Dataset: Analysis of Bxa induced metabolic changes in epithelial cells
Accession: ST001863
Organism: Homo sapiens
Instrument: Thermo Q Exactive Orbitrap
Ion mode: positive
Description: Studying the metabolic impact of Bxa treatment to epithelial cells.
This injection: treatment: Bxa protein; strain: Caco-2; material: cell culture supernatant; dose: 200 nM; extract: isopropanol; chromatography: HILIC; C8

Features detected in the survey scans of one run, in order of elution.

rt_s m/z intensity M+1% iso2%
114 266.173 3.5e4 - -
114 253.144 3.4e4 - -
114 267.159 2.9e4 - -
114 289.165 2.6e4 - -
114 484.191 2.5e4 - -
114 175.148 2.4e4 - -
114 139.075 2.4e4 - -
114 386.363 2.3e4 - -
114 215.128 2.3e4 - -
114 301.090 2.1e4 - -
114 645.292 2.1e4 - -
114 350.218 2.0e4 - -
114 213.112 2.0e4 - -
114 222.113 1.9e4 - -
114 609.594 1.8e4 - -
114 528.180 1.8e4 - -
114 468.390 1.7e5 22 -
114 235.118 1.5e5 10 -
114 183.078 1.5e5 - -
114 258.207 1.5e5 14 -
114 242.212 1.1e5 - -
114 540.448 1.0e5 31 -
114 496.421 9.7e4 32 -
114 584.474 9.3e4 29 -
114 353.048 9.2e4 17 -
114 363.311 9.2e4 22 -
114 212.165 8.1e4 - -
114 452.395 7.7e4 24 -
114 524.307 7.3e4 24 -
114 214.180 6.7e4 - -
114 272.222 6.4e4 - -
114 181.026 5.6e4 - -
114 256.227 5.3e4 - -
114 343.188 5.1e4 - -
114 211.169 4.9e4 - -
114 230.175 4.8e4 - -
114 252.144 4.6e4 - -
114 351.207 4.6e4 - -
114 254.212 4.3e4 - -
114 301.119 4.3e4 - -
114 235.154 4.0e4 - -
114 193.159 4.0e4 - -
114 279.093 3.9e4 - -
114 184.170 3.9e4 - -
114 173.081 3.6e4 - -
114 458.348 3.5e4 - -
114 453.369 3.3e4 - -
114 309.030 3.3e4 - -
114 232.191 3.2e4 - -
114 352.306 3.1e4 - -
114 240.196 2.8e4 - -
114 444.333 2.8e4 - -
114 198.149 2.8e4 - -
114 245.138 2.7e4 - -
114 333.145 2.7e4 - -
114 195.088 2.6e4 - -
114 216.159 2.4e4 - -
114 225.196 2.4e4 - -
114 155.047 2.3e4 - -
114 200.164 2.3e4 - -
114 293.196 2.2e4 - -
114 128.107 2.2e4 - -
114 302.269 2.2e4 - -
114 335.280 2.1e4 - -
114 454.374 2.1e4 - -
114 366.322 2.1e4 - -
114 201.112 2.1e4 - -
114 378.322 2.0e4 - -
114 232.170 2.0e4 - -
114 243.088 2.0e4 - -
114 194.081 1.9e4 - -
114 396.332 1.9e4 - -
114 502.375 1.9e4 - -
114 218.154 1.9e4 - -
114 568.333 1.9e4 - -
114 242.175 1.8e4 - -
114 512.416 1.6e5 26 -
114 201.232 6.1e4 - -
114 178.086 5.6e4 - -
114 173.201 5.1e4 - -
114 128.143 2.8e4 - -
114 399.028 2.6e4 - -
114 100.112 2.3e4 - -
114 410.348 2.0e4 - -
114 171.186 1.8e4 - -
115 369.352 2.3e4 32 -
115 283.175 1.7e4 - -
116 199.046 2.5e4 - -
116 556.442 1.1e5 31 5
116 181.038 8.1e4 - -
116 339.049 6.0e4 - -
116 628.500 5.5e4 36 -
116 392.316 3.3e4 - -
116 311.549 2.2e4 - -
117 215.093 1.4e5 5 -
117 130.086 2.3e4 - -
117 658.511 1.6e5 37 9
117 263.184 1.3e5 8 -
117 600.469 1.3e5 33 -
117 147.931 1.1e5 - -
117 158.027 1.1e5 8 4
117 149.931 1.0e5 - -
117 188.958 6.6e4 - -
117 190.957 5.9e4 - -
117 672.526 4.9e4 43 -
117 207.159 4.4e4 14 -
117 230.047 4.1e4 - -
117 141.000 3.2e4 - -
117 260.165 2.6e4 - -
117 212.074 2.0e4 - -
118 216.085 5.8e4 12 -
118 365.551 4.6e4 - -
118 473.554 2.7e4 - -
118 341.045 2.4e4 - -
118 716.552 2.3e4 52 -
118 644.495 9.1e4 36 8
118 445.056 3.8e4 - -
118 166.097 3.6e4 - -
118 316.285 2.7e4 - -
118 343.006 2.0e4 - -
118 314.306 1.9e4 - -
118 394.049 1.8e4 - -
119 714.066 1.1e5 - -
119 607.061 6.7e4 - -
119 366.549 3.6e4 - -
119 472.556 2.7e4 - -
119 417.556 2.6e4 - -
119 656.070 2.4e4 - -
119 554.058 1.6e5 56 -
119 702.537 6.5e4 40 9
119 450.048 4.3e4 - -
119 688.521 3.9e4 41 -
119 286.274 3.6e4 - -
119 718.023 2.7e4 - -
119 746.563 2.5e4 - -
119 471.557 2.4e4 - -
119 312.547 2.3e4 - -
119 388.255 1.9e4 - -
119 310.550 1.8e4 - -
119 557.053 1.8e4 - -
119 342.045 1.8e5 - -
119 358.332 1.3e5 25 -
119 550.064 8.7e4 - -
119 364.552 4.3e4 - -
119 419.552 3.4e4 - -
119 420.551 2.6e4 - -
119 79.008 2.4e4 - -
119 363.554 2.3e4 - -
119 79.451 2.2e4 - -
119 732.547 1.8e4 - -
120 551.062 1.2e5 - -
120 605.064 6.5e4 50 -
120 495.063 4.7e4 - -
120 79.229 3.0e4 - -
120 549.065 2.5e4 - -
120 604.066 1.8e4 - -
120 552.061 1.9e5 - -
120 499.058 1.7e5 - -
120 553.059 1.6e5 - -
120 393.051 1.6e5 - -
120 497.061 1.4e5 9 -
120 395.048 7.4e4 - -
120 556.055 6.9e4 - -
120 232.044 5.7e4 - -
120 337.052 2.7e4 - -
120 397.045 2.6e4 - -
120 608.060 2.3e4 - -
120 470.559 2.0e4 - -
120 313.546 1.7e4 - -
120 391.054 1.5e5 - -
120 289.041 1.0e5 - -
120 721.056 6.2e4 - -
120 389.057 6.2e4 - -
120 442.060 5.9e4 - -
120 658.067 4.3e4 - -
120 88.064 2.8e4 - -
120 392.052 2.6e4 - -
120 71.037 2.5e4 - -
120 234.041 2.4e4 - -
120 367.548 2.3e4 - -
120 290.003 2.2e4 - -
120 79.230 2.1e4 - -
120 720.020 2.0e4 - -
120 194.070 1.9e4 - -
120 474.553 1.9e4 49 -
120 79.008 1.8e4 - -
120 723.053 1.7e4 - -
121 444.057 1.7e5 - -
121 501.055 1.3e5 - -
121 707.076 1.2e5 - -
121 503.052 6.0e4 - -
121 660.064 4.6e4 - -
121 418.554 3.4e4 - -
121 550.629 2.3e4 46 -
121 505.049 2.2e4 - -
121 289.293 4.9e4 - -
121 344.042 4.6e4 - -
121 710.072 4.6e4 - -
121 716.026 1.9e4 - -
121 662.061 3.2e4 - -
121 300.202 1.8e4 - -
122 217.107 1.3e5 - -
122 609.058 4.3e4 - -
122 603.067 3.4e4 - -
122 316.321 1.8e5 21 -
122 344.228 2.1e4 - -
125 371.316 3.3e4 - -
126 397.143 4.2e4 - -
126 413.138 2.4e4 - -
126 381.112 1.5e5 17 -
126 383.128 7.5e4 16 -
126 365.117 4.3e4 - -
126 382.143 2.6e4 24 -
126 74.096 2.3e4 - -
126 389.115 2.1e4 - -
126 100.076 4.6e4 - -
126 407.016 2.3e4 - -
127 310.062 1.9e4 - -
130 262.144 2.4e4 - -
131 359.218 4.2e4 22 -
131 195.076 3.0e4 - -
131 244.118 2.7e4 - -
131 246.134 2.1e4 - -
132 203.081 1.1e5 9 -
132 120.044 2.0e4 - -
132 400.254 2.4e4 - -
133 202.078 3.4e4 - -
133 235.133 3.3e4 - -
133 158.154 2.0e4 - -
134 394.353 7.8e4 22 -
134 195.088 3.8e4 - -
134 377.326 2.4e4 - -
134 399.251 1.1e5 - -
134 380.337 9.9e4 18 -
134 124.087 6.2e4 - -
134 248.128 1.8e4 - -
134 363.311 3.4e4 - -
135 252.144 8.5e4 12 -
135 173.081 5.9e4 - -
135 408.369 2.6e4 30 -
135 458.348 2.4e4 - -
135 257.100 9.1e4 14 -
135 444.332 3.0e4 - -
135 352.306 2.8e4 - -
135 258.207 1.2e5 13 -
135 272.222 7.0e4 - -
135 262.129 6.1e4 - -
135 280.176 5.6e4 11 -
135 256.227 4.7e4 - -
135 254.212 4.5e4 - -
135 345.202 3.5e4 19 -
135 409.180 2.7e4 - -
135 225.196 2.4e4 - -
135 232.191 2.1e4 - -
136 242.212 1.5e5 15 -
136 452.395 9.6e4 29 -
136 193.159 6.1e4 - -
136 273.254 6.1e4 - -
136 211.169 6.1e4 - -
136 315.134 3.7e4 - -
136 240.196 3.6e4 - -
136 175.148 3.1e4 - -
136 128.107 3.0e4 - -
136 466.411 2.9e4 38 -
136 232.170 2.7e4 - -
136 383.095 2.4e4 - -
136 184.170 2.3e4 - -
136 250.178 2.2e4 - -
136 303.217 2.1e4 - -
136 135.047 2.0e4 - -
136 393.202 1.9e4 - -
136 708.512 1.8e4 - -
136 272.259 1.7e4 - -
136 289.249 1.7e5 14 -
136 214.180 1.3e5 15 -
136 209.154 1.1e5 13 -
136 266.173 9.4e4 - -
136 301.119 6.5e4 16 -
136 495.992 4.2e4 32 -
136 453.369 4.1e4 32 -
136 180.175 3.4e4 - -
136 208.170 2.6e4 - -
136 191.128 1.8e4 - -
136 218.154 3.8e4 - -
136 333.145 3.2e4 - -
137 230.175 1.9e5 10 -
137 207.159 9.4e4 12 -
137 279.093 6.7e4 17 -
137 731.102 6.4e4 44 -
137 343.188 6.1e4 16 -
137 200.164 4.7e4 - -
137 393.020 4.2e4 24 -
137 576.536 2.2e4 42 -
137 400.122 2.1e4 - -
137 227.128 1.8e4 - -
137 275.233 1.7e4 - -
137 156.040 1.2e5 - -
137 199.046 6.3e4 - -
137 280.118 3.0e4 - -
137 253.054 1.7e4 - -
137 159.065 2.7e4 - -
138 410.348 2.6e4 - -
138 198.149 1.1e5 15 -
138 216.159 4.7e4 20 -
139 548.504 8.3e4 39 -
139 149.027 2.4e4 - -
139 302.269 1.9e4 - -
139 118.065 5.6e4 - -
139 422.348 2.0e4 - -
139 242.175 2.9e4 - -
139 753.084 2.8e4 - -
140 250.988 1.3e5 - -
140 105.033 1.3e5 7 -
140 396.332 3.3e4 - -
140 488.359 2.5e4 - -
140 183.102 2.4e4 - -
140 502.374 3.0e4 - -
140 710.071 1.9e4 - -
140 349.122 1.8e4 - -
140 605.064 2.7e4 33 -
141 296.128 2.4e4 - -
141 361.140 2.0e4 - -
141 554.058 5.1e4 - -
141 172.133 3.5e4 - -
142 716.062 2.9e4 - -
142 450.048 2.1e4 - -
142 553.059 4.6e4 - -
143 499.058 7.2e4 - -
143 550.064 3.3e4 - -
143 395.048 2.9e4 - -
143 444.057 6.1e4 19 -
143 391.054 5.8e4 - -
143 399.028 4.5e4 - -
143 245.983 2.6e4 - -
143 658.067 2.2e4 - -
143 556.055 2.1e4 - -
143 662.062 1.9e4 - -
144 719.059 9.7e4 - -
144 607.061 2.6e4 32 59
144 660.064 2.3e4 - -
144 273.169 6.1e4 14 -
144 393.051 6.0e4 - -
144 714.065 4.0e4 - -
144 664.458 3.1e4 27 -
144 442.060 2.7e4 - -
144 389.057 2.6e4 - -
144 555.056 2.5e4 - -
144 283.050 1.2e5 - -
144 287.044 1.2e5 - -
144 336.054 1.2e5 - -
144 76.039 1.1e5 - -
144 446.054 7.5e4 14 63
144 552.061 6.2e4 - -
144 680.481 4.8e4 - -
144 289.041 4.0e4 - -
144 151.006 3.3e4 - -
144 127.050 3.0e4 - -
144 295.048 2.8e4 - -
144 223.027 2.8e4 - -
144 186.149 2.4e4 - -
144 307.165 2.1e4 - -
144 238.120 2.0e4 - -
145 497.061 6.2e4 - -
145 501.055 6.1e4 - -
145 551.062 3.5e4 - -
145 91.054 3.2e4 - -
145 495.064 1.9e4 - -
145 340.048 1.9e5 - -
145 663.454 5.9e4 - -
145 409.180 2.7e4 - -
145 355.053 2.1e4 - -
145 180.102 1.9e5 11 -
145 216.196 5.8e4 10 -
145 503.052 2.6e4 - -
146 681.484 2.3e4 - -
146 170.118 3.9e4 - -
148 196.170 1.4e5 - -
148 162.047 3.5e4 - -
149 91.055 2.1e4 - -
150 466.201 5.6e4 - -
150 251.185 3.7e4 14 -
150 160.035 2.5e4 - -
150 335.121 9.6e4 - -
150 160.038 9.2e4 - -
150 366.149 7.1e4 20 -
150 162.047 6.7e4 - -
150 381.112 4.0e4 - -
150 424.154 3.9e4 - -
150 335.084 2.9e4 - -
150 173.453 2.4e4 - -
150 335.077 2.8e4 - -
151 160.049 4.3e4 - -
151 160.033 2.3e4 - -
151 354.139 1.8e4 - -
151 511.173 2.1e4 - -
151 160.054 1.9e4 - -
151 160.048 6.7e4 - -
151 160.050 3.2e4 - -
151 375.060 2.0e4 - -
152 91.055 3.3e4 - -
